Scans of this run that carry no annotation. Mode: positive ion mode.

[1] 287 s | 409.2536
>30% at m/z 409.256.
10-30% at m/z 95.085, 139.076, 143.103, 181.086, 224.122, 241.153, 253.145, 283.237, 297.193, 309.171, 329.143, 407.203, 407.245.

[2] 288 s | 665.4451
>30% at m/z 665.443.
<10% at m/z 124.084, 207.093, 214.150, 335.218, 349.153, 349.204, 417.274, 443.251, 456.233, 645.356, 662.378, 663.326, 663.363.

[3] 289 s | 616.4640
>30% at m/z 117.088, 131.069, 175.131, 227.925, 246.917, 267.939, 331.952, 393.968, 413.977, 431.259, 476.001, 477.989, 540.005, 616.465.

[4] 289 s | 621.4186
>30% at m/z 621.419.
10-30% at m/z 540.008.
<10% at m/z 229.921, 245.936, 269.935, 287.948, 289.943, 331.952, 393.973, 413.973, 455.987, 475.993, 477.991, 558.015.

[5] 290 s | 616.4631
>30% at m/z 117.089, 227.924, 245.936, 247.933, 248.916, 267.938, 289.941, 290.928, 393.971, 475.992, 540.014, 558.011, 599.434, 616.469.

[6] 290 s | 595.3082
>30% at m/z 117.089, 175.132, 233.173, 593.335, 595.310.
10-30% at m/z 153.090, 251.094, 291.214, 592.350, 593.294.
<10% at m/z 213.103, 251.122, 307.190, 435.197.

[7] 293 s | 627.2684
>30% at m/z 624.034, 627.270.
10-30% at m/z 213.041, 213.107, 227.059, 227.134, 231.052, 263.077, 439.159, 453.183, 623.035, 625.038, 625.352.
<10% at m/z 245.067.

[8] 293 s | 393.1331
>30% at m/z 365.137, 393.133.
10-30% at m/z 366.142.
<10% at m/z 173.057, 191.070, 293.080, 319.098, 321.112, 333.112, 335.089, 349.105, 362.110, 367.138, 391.214.

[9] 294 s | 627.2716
>30% at m/z 624.036, 625.028.
10-30% at m/z 107.083, 213.112, 227.130, 231.051, 245.068, 439.158, 453.212, 457.168, 541.991, 560.020, 607.357, 625.324.

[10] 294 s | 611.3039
>30% at m/z 611.305.
10-30% at m/z 423.192, 437.214.
<10% at m/z 131.075, 177.121, 183.099, 205.107, 211.095, 393.139, 438.220, 465.225, 608.340, 609.303, 609.352.

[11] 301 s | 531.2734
>30% at m/z 119.084.
10-30% at m/z 120.088, 133.064, 135.080, 263.125, 531.279.
<10% at m/z 107.083, 196.103, 307.112, 397.197, 398.197, 497.262, 529.311, 529.351.

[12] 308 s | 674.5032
>30% at m/z 674.510.
10-30% at m/z 117.089, 123.112, 133.099, 331.205, 335.215, 363.161, 363.204, 365.193, 365.232, 367.212, 447.281, 657.488, 672.481.

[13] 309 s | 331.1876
>30% at m/z 331.189.
10-30% at m/z 212.140, 277.211.
<10% at m/z 99.081, 105.068, 155.107, 161.055, 189.129, 204.076, 213.094, 265.211, 285.177, 293.210, 319.240.

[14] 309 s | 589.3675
>30% at m/z 133.101, 151.070, 171.099, 221.087, 227.128, 267.097, 335.214, 336.224, 397.226, 569.372, 571.345, 586.061, 587.305, 587.357.

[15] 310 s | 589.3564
>30% at m/z 87.041, 227.128, 241.138, 335.219, 383.236, 401.253, 429.247, 571.347, 587.306, 587.349, 587.415.
10-30% at m/z 245.138, 572.347, 586.417.

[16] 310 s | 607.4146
>30% at m/z 425.340, 427.356, 428.359, 605.290, 605.337, 605.378.
10-30% at m/z 149.093, 173.095, 225.161, 409.049, 409.353, 429.366, 604.340, 604.382.

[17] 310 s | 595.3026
>30% at m/z 407.206, 592.361, 592.399, 593.325, 593.371.
10-30% at m/z 125.093, 281.183, 290.201, 309.221, 357.231, 549.302, 559.309, 592.310, 593.216.

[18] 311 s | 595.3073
>30% at m/z 595.306.
10-30% at m/z 592.315, 592.371, 593.326.
<10% at m/z 175.127, 177.109, 193.088, 205.117, 207.101, 211.108, 407.202, 412.313, 437.208, 438.199.

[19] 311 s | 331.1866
>30% at m/z 331.189.
10-30% at m/z 149.056.
<10% at m/z 91.047, 108.086, 125.091, 137.096, 149.124, 193.118, 267.182, 269.115, 270.135, 294.275, 295.219, 306.159.

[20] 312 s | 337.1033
>30% at m/z 335.218, 337.106.
<10% at m/z 102.038, 147.111, 157.092, 173.068, 188.017, 193.142, 223.131, 229.076, 239.097, 267.158, 291.228, 315.953.

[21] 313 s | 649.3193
>30% at m/z 649.322.
10-30% at m/z 335.217, 337.104, 423.238, 647.360.
<10% at m/z 153.093, 205.180, 273.072, 307.144, 337.224, 437.209, 461.250, 646.306, 647.394.

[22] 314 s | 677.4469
>30% at m/z 677.447.
10-30% at m/z 675.385.
<10% at m/z 125.094, 135.103, 154.076, 170.126, 185.105, 232.127, 307.188, 323.184, 381.240, 405.166, 438.221, 674.375.

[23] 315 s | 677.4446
>30% at m/z 677.449.
<10% at m/z 145.098, 161.062, 171.102, 184.048, 184.080, 227.125, 245.149, 288.168, 357.210, 454.218, 642.349, 675.334, 675.428.

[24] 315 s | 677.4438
>30% at m/z 677.446.
<10% at m/z 79.052, 85.061, 155.086, 184.069, 227.130, 263.136, 365.244, 377.231, 472.286, 661.429, 674.403, 675.380, 675.483.

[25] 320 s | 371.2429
>30% at m/z 371.243.
10-30% at m/z 97.098, 125.094, 127.109, 171.101, 189.108.
<10% at m/z 143.109, 153.094, 172.100, 227.128, 268.265, 353.244, 369.138, 369.240.

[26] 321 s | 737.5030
>30% at m/z 737.503.
<10% at m/z 155.098, 227.136, 265.041, 291.193, 413.198, 421.120, 423.260, 455.159, 460.288, 517.351, 602.229, 721.391, 735.484.

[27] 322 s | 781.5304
>30% at m/z 781.534.
<10% at m/z 273.160, 293.207, 301.107, 302.137, 383.221, 387.165, 597.320, 777.571, 778.423, 778.478, 778.572, 779.383, 779.525.

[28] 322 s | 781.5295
>30% at m/z 781.530.
<10% at m/z 151.112, 164.118, 222.081, 249.145, 387.234, 395.161, 399.181, 399.247, 400.227, 593.289, 733.254, 779.436, 779.513.

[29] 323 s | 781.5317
>30% at m/z 781.526.
<10% at m/z 167.102, 228.130, 237.126, 256.173, 303.153, 407.309, 445.252, 550.279, 777.412, 778.328, 778.549, 779.382, 779.418.

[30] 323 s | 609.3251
>30% at m/z 609.327.
<10% at m/z 123.038, 175.096, 277.148, 330.180, 421.216, 433.173, 437.213, 438.225, 605.319, 606.325, 606.452, 607.349, 607.402.

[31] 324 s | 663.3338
>30% at m/z 663.338.
<10% at m/z 125.095, 189.118, 211.096, 249.107, 333.209, 371.226, 437.222, 453.249, 454.331, 475.234, 645.385, 661.351, 661.435.

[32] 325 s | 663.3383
>30% at m/z 663.337.
10-30% at m/z 125.096, 184.080, 281.128, 311.204, 340.248, 345.242, 351.155, 363.117, 475.231, 609.368, 660.390, 661.353, 661.408.

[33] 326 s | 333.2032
>30% at m/z 333.204.
<10% at m/z 98.056, 107.083, 112.119, 149.057, 153.094, 153.131, 169.098, 198.128, 223.130, 306.186, 309.210, 310.690, 317.215.

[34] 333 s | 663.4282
>30% at m/z 663.432.
10-30% at m/z 661.393.
<10% at m/z 135.120, 195.148, 223.104, 289.338, 291.188, 335.192, 359.226, 371.155, 445.244, 450.292, 603.396, 643.403.

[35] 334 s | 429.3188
>30% at m/z 429.318.
<10% at m/z 75.041, 117.080, 158.103, 221.135, 221.184, 227.200, 237.158, 247.210, 252.191, 270.224, 293.226, 394.322, 412.683.

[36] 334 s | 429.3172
>30% at m/z 429.319.
10-30% at m/z 117.090.
<10% at m/z 89.056, 175.133, 243.175, 267.198, 285.180, 351.270, 395.335, 401.152, 402.182, 412.299, 426.213, 427.283.

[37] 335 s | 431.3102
>30% at m/z 117.090, 429.319.
10-30% at m/z 175.133, 429.243.
<10% at m/z 108.083, 118.094, 146.117, 173.132, 185.131, 190.134, 336.259, 376.263, 411.373, 413.269.

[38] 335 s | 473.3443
>30% at m/z 473.342.
10-30% at m/z 108.091, 117.089, 155.105, 175.078, 175.133, 217.129, 233.180, 258.159, 293.229, 453.333, 455.321, 457.300, 471.328.

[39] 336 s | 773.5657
>30% at m/z 117.090, 175.132, 233.171, 365.147, 385.291, 401.166, 419.183.
10-30% at m/z 349.257, 402.170, 407.312, 710.343, 727.375, 771.496, 773.558.

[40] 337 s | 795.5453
>30% at m/z 795.547.
<10% at m/z 133.096, 149.136, 185.141, 229.018, 481.215, 575.397, 639.694, 732.351, 791.461, 792.432, 792.588, 793.474, 793.550.

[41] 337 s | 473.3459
>30% at m/z 473.346.
10-30% at m/z 117.088, 455.344, 471.307, 471.346.
<10% at m/z 99.079, 133.102, 153.088, 157.120, 161.131, 189.172, 195.137, 393.323, 437.363.

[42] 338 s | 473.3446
>30% at m/z 473.344.
10-30% at m/z 139.110, 471.329.
<10% at m/z 109.105, 135.114, 148.125, 159.109, 177.162, 235.131, 353.215, 375.285, 385.275, 443.311, 455.342.

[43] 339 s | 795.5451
>30% at m/z 795.546.
<10% at m/z 125.093, 184.072, 246.994, 355.283, 423.292, 470.327, 481.281, 714.379, 791.491, 791.591, 792.602, 793.452, 793.509.

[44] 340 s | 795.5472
>30% at m/z 795.544.
<10% at m/z 227.122, 293.219, 319.223, 537.378, 598.313, 713.280, 732.341, 791.605, 792.561, 793.385, 793.469.

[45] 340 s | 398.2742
>30% at m/z 81.026, 95.082, 107.077, 129.067, 150.095, 159.116, 175.138, 202.179, 219.137, 293.196, 307.178, 333.730, 382.283, 389.255.

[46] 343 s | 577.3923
>30% at m/z 575.284, 577.391.
<10% at m/z 89.056, 127.073, 131.086, 133.085, 133.100, 279.189, 303.216, 455.335, 471.335, 495.393, 557.459, 575.457.

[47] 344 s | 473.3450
>30% at m/z 471.341, 473.345.
<10% at m/z 94.060, 97.058, 121.100, 122.066, 169.130, 173.136, 175.113, 183.102, 275.138, 455.351, 457.345, 471.215.

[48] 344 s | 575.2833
>30% at m/z 575.284.
10-30% at m/z 495.396, 496.390, 572.442.
<10% at m/z 89.056, 133.083, 177.112, 266.138, 301.217, 319.222, 320.224, 327.201, 456.331, 573.346.

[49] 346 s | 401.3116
>30% at m/z 401.307.
10-30% at m/z 383.294.
<10% at m/z 97.098, 123.113, 139.129, 142.074, 147.113, 151.009, 157.108, 175.112, 187.145, 201.163, 203.185, 399.298.

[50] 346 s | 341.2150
>30% at m/z 341.217.
10-30% at m/z 85.098, 91.050, 97.096, 113.087, 149.129, 159.010, 159.130, 181.123, 295.228, 307.257, 321.148, 339.258.
<10% at m/z 219.119.

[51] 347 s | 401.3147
>30% at m/z 91.052, 109.097, 149.129, 159.113, 215.141, 237.227, 259.128, 275.210, 281.225, 282.282, 325.256, 347.286, 383.295, 399.301.

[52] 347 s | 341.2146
>30% at m/z 341.214.
10-30% at m/z 91.051, 95.082, 135.113.
<10% at m/z 83.083, 155.148, 173.085, 175.137, 185.031, 195.045, 199.038, 203.124, 243.215, 331.668.

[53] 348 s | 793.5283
>30% at m/z 793.533.
10-30% at m/z 693.484.
<10% at m/z 93.068, 117.091, 189.042, 227.135, 402.183, 417.185, 457.224, 469.264, 694.483, 790.469, 790.503, 791.469.

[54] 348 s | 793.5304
>30% at m/z 793.532.
10-30% at m/z 693.480.
<10% at m/z 171.098, 205.049, 257.718, 284.253, 295.166, 313.203, 351.179, 585.340, 675.471, 694.476, 732.336, 791.126.

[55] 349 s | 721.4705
>30% at m/z 721.470.
10-30% at m/z 385.177.
<10% at m/z 195.116, 227.128, 231.124, 281.238, 299.123, 365.117, 487.184, 644.470, 644.499, 679.391, 719.396, 719.433.

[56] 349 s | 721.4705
>30% at m/z 721.472.
10-30% at m/z 385.178.
<10% at m/z 184.073, 233.089, 289.110, 335.212, 380.257, 398.184, 512.261, 583.452, 644.489, 644.539, 661.456, 719.444.

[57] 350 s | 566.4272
>30% at m/z 199.181, 227.174, 340.261, 453.343, 566.429.
10-30% at m/z 86.095, 200.178, 228.179, 295.237, 341.255, 425.347, 454.346, 538.433, 539.442.

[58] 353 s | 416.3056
>30% at m/z 117.089, 175.132.
<10% at m/z 91.051, 108.084, 116.920, 176.139, 193.119, 233.130, 233.173, 243.219, 253.181, 277.009, 309.224, 414.223.

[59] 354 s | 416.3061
>30% at m/z 108.082, 117.089, 175.133.
10-30% at m/z 87.041, 118.092, 137.104, 155.028, 176.137, 233.177, 237.215, 315.227, 414.333.
<10% at m/z 273.238, 291.215.

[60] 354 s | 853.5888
>30% at m/z 853.589.
<10% at m/z 139.110, 159.114, 184.072, 251.134, 401.191, 433.298, 499.242, 510.340, 511.090, 513.310, 849.639, 850.611, 851.488.
